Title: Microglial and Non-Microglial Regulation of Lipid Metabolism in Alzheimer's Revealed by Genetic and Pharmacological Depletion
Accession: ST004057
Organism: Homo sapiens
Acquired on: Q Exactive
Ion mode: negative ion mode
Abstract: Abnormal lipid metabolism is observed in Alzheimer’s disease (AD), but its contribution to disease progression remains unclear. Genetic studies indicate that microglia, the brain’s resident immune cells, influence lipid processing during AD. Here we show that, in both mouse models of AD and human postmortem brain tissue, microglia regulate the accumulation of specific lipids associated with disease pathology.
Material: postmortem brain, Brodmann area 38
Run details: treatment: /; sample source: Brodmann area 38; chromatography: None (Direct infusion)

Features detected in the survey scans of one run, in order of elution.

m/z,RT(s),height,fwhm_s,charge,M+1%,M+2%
854.575,14,3.2e4,18,-,-,-
759.495,14,3.1e4,4,-,-,-
798.557,14,3.1e4,9,-,-,-
600.241,14,3.0e4,6,-,-,-
892.637,14,2.9e4,5,-,-,-
760.941,14,2.8e4,6,-,-,-
717.520,14,2.7e4,8,-,-,-
875.604,14,2.4e4,4,-,-,-
555.315,14,2.4e4,6,-,-,-
582.137,14,2.3e4,5,-,-,-
726.939,14,2.1e4,3,-,-,-
593.231,14,3.8e4,8,-,-,-
804.531,15,3.5e4,10,-,-,-
563.499,15,2.1e4,5,-,-,-
820.540,16,2.6e4,5,-,-,-
723.257,16,2.3e4,7,-,-,-
672.875,16,2.2e4,6,-,-,-
745.551,17,2.5e4,8,-,-,-
743.536,17,4.4e4,24,-,-,-
552.268,17,4.3e4,13,-,-,-
854.491,17,4.3e4,14,-,-,-
906.513,17,4.2e4,12,-,-,-
616.357,17,4.0e4,6,-,-,-
629.541,17,3.9e4,6,-,-,-
868.596,17,3.8e4,9,-,-,-
821.560,17,3.4e4,11,-,-,-
935.660,17,3.2e4,15,-,-,-
672.455,17,3.2e4,14,-,-,-
692.937,17,2.6e4,4,-,-,-
767.558,17,2.6e4,11,-,-,-
763.544,17,2.5e4,10,-,-,-
576.949,17,2.5e4,3,-,-,-
671.460,17,2.1e4,4,-,-,-
768.540,17,2.1e4,12,-,-,-
556.299,18,4.1e4,19,-,-,-
956.560,18,4.0e4,16,-,-,-
827.512,18,3.8e4,13,-,-,-
901.536,18,3.5e4,10,-,-,-
870.614,18,3.1e4,11,-,-,-
975.528,18,2.9e4,4,-,-,-
604.358,18,3.7e4,9,-,-,-
664.168,18,3.5e4,10,-,-,-
752.507,18,3.3e4,16,-,-,-
656.155,18,3.3e4,20,-,-,-
558.327,18,3.1e4,5,-,-,-
756.511,18,3.0e4,10,-,-,-
593.404,18,3.0e4,18,-,-,-
750.475,18,3.0e4,5,-,-,-
793.494,18,2.8e4,6,-,-,-
844.599,18,2.5e4,6,-,-,-
867.510,19,4.1e4,9,-,-,-
650.061,19,3.3e4,4,-,-,-
841.494,19,3.1e4,8,-,-,-
623.249,19,2.9e4,4,-,-,-
580.958,19,2.5e4,5,-,-,-
754.568,20,3.1e4,13,-,-,-
722.464,20,4.0e4,13,-,-,-
596.466,20,3.8e4,19,-,-,-
742.933,20,3.2e4,4,-,-,-
773.486,20,3.1e4,8,-,-,-
582.373,20,3.0e4,15,-,-,-
630.372,20,2.9e4,10,-,-,-
773.546,20,2.7e4,15,-,-,-
871.562,21,3.8e4,13,-,-,-
593.231,21,3.7e4,4,-,-,-
785.509,21,3.7e4,20,-,-,-
828.506,21,3.5e4,10,-,-,-
842.926,21,2.9e4,9,-,-,-
792.524,21,4.3e4,12,-,-,-
607.356,21,3.4e4,6,-,-,-
603.317,21,2.9e4,6,-,-,-
843.530,21,2.8e4,9,-,-,-
651.401,21,2.7e4,7,-,-,-
724.426,21,2.7e4,4,-,-,-
679.354,21,2.6e4,4,-,-,-
657.480,21,2.5e4,4,-,-,-
749.473,22,3.8e4,9,-,-,-
973.829,22,3.4e4,6,-,-,-
892.479,22,3.2e4,4,-,-,-
844.599,22,2.2e4,6,-,-,-
788.575,22,4.1e4,15,-,-,-
851.520,22,3.4e4,4,-,-,-
673.388,22,2.9e4,18,-,-,-
991.520,22,2.5e4,3,-,-,-
925.803,22,2.4e4,3,-,-,-
808.562,22,2.1e4,6,-,-,-
572.476,23,3.9e4,15,-,-,-
560.243,23,3.5e4,10,-,-,-
813.576,23,3.4e4,13,-,-,-
902.490,23,3.1e4,13,-,-,-
693.361,23,2.4e4,4,-,-,-
856.502,24,4.1e4,13,-,-,-
603.266,24,3.5e4,12,-,-,-
944.798,24,3.3e4,12,-,-,-
604.357,24,3.2e4,9,-,-,-
582.136,24,2.4e4,5,-,-,-
691.392,24,2.4e4,4,-,-,-
888.661,24,2.3e4,6,-,-,-
629.541,24,3.5e4,8,-,-,-
657.528,24,3.4e4,17,-,-,-
700.494,24,2.6e4,12,-,-,-
889.553,24,2.5e4,3,-,-,-
641.533,24,2.5e4,3,-,-,-
854.575,27,3.5e4,16,-,-,-
630.535,27,2.8e4,12,-,-,-
558.309,27,2.5e4,4,-,-,-
609.944,27,3.4e4,6,-,-,-
752.543,27,3.2e4,4,-,-,-
552.268,27,3.0e4,24,-,-,-
616.357,27,2.8e4,10,-,-,-
576.949,27,2.6e4,5,-,-,-
975.528,27,2.6e4,3,-,-,-
752.507,27,2.5e4,4,-,-,-
768.386,27,2.5e4,14,-,-,-
792.930,27,1.8e4,5,-,-,-
863.650,28,4.1e4,12,-,-,-
903.599,28,4.0e4,5,-,-,-
605.281,28,3.7e4,9,-,-,-
607.467,28,3.3e4,4,-,-,-
650.061,28,3.1e4,10,-,-,-
828.568,28,3.1e4,11,-,-,-
558.195,28,2.7e4,18,-,-,-
862.601,28,2.6e4,5,-,-,-
830.585,28,2.4e4,6,-,-,-
776.935,28,2.3e4,5,-,-,-
767.512,28,3.8e4,17,-,-,-
880.506,28,3.8e4,14,-,-,-
766.389,28,3.7e4,19,-,-,-
721.515,28,2.9e4,6,-,-,-
991.519,28,2.8e4,7,-,-,-
793.591,28,2.6e4,6,-,-,-
580.958,28,2.2e4,4,-,-,-
793.495,29,3.3e4,7,-,-,-
660.948,29,2.9e4,9,-,-,-
817.495,29,2.5e4,4,-,-,-
849.634,29,2.4e4,12,-,-,-
841.527,30,2.4e4,5,-,-,-
729.557,30,2.2e4,6,-,-,-
978.544,31,3.2e4,6,-,-,-
851.519,31,2.6e4,4,-,-,-
698.966,31,2.2e4,4,-,-,-
839.590,31,2.1e4,3,-,-,-
828.568,31,4.3e4,10,-,-,-
792.523,32,3.6e4,18,1,69,-
821.849,32,2.0e4,7,-,-,-
684.581,32,3.6e4,18,-,-,-
629.486,32,3.5e4,9,-,-,-
752.508,32,3.5e4,7,-,-,-
856.529,32,3.2e4,4,-,-,-
683.495,32,3.0e4,14,-,-,-
841.494,32,2.9e4,3,-,-,-
582.875,32,2.6e4,6,-,-,-
693.361,32,2.5e4,9,-,-,-
575.250,32,2.2e4,6,-,-,-
563.330,32,2.1e4,3,-,-,-
957.780,33,2.5e4,4,-,-,-
828.506,33,2.5e4,7,-,-,-
908.529,33,2.4e4,7,-,-,-
673.548,33,2.1e4,3,-,-,-
553.290,33,2.0e4,5,-,-,-
726.940,33,3.4e4,10,-,-,-
868.943,33,2.9e4,5,-,-,-
672.454,34,2.1e4,4,-,-,-
915.580,36,3.3e4,14,-,-,-
862.601,36,3.4e4,6,-,-,-
993.535,36,2.9e4,7,-,-,-
601.491,36,2.8e4,5,-,-,-
557.315,36,2.5e4,13,-,-,-
651.381,36,2.0e4,4,-,-,-
804.531,37,4.3e4,4,-,-,-
867.511,37,4.3e4,15,-,-,-
922.647,37,4.3e4,3,-,-,-
853.838,37,3.7e4,16,-,-,-
782.490,37,3.7e4,30,-,-,-
906.513,37,3.6e4,6,-,-,-
634.331,37,3.4e4,4,-,-,-
625.249,37,3.1e4,3,-,-,-
821.546,37,2.6e4,5,-,-,-
770.499,37,3.8e4,24,-,-,-
699.973,37,3.7e4,9,2,100,-
894.616,37,3.6e4,18,-,-,-
768.506,37,3.2e4,11,-,-,-
968.935,38,4.4e4,7,-,-,-
714.465,38,4.3e4,9,-,-,-
976.921,38,4.3e4,4,-,-,-
728.553,38,4.2e4,4,-,-,-
560.243,38,4.0e4,4,-,-,-
736.387,38,3.9e4,29,-,-,-
956.559,38,3.9e4,13,-,-,-
866.497,38,3.8e4,10,-,-,-
870.615,38,3.7e4,10,-,-,-
718.460,38,3.6e4,8,-,-,-
572.476,38,3.5e4,19,-,-,-
629.485,38,3.5e4,3,-,-,-
892.479,38,3.3e4,8,-,-,-
974.529,38,3.0e4,5,-,-,-
723.511,38,2.9e4,8,-,-,-
745.551,38,2.9e4,4,-,-,-
839.591,38,2.7e4,5,-,-,-
787.848,38,2.7e4,12,-,-,-
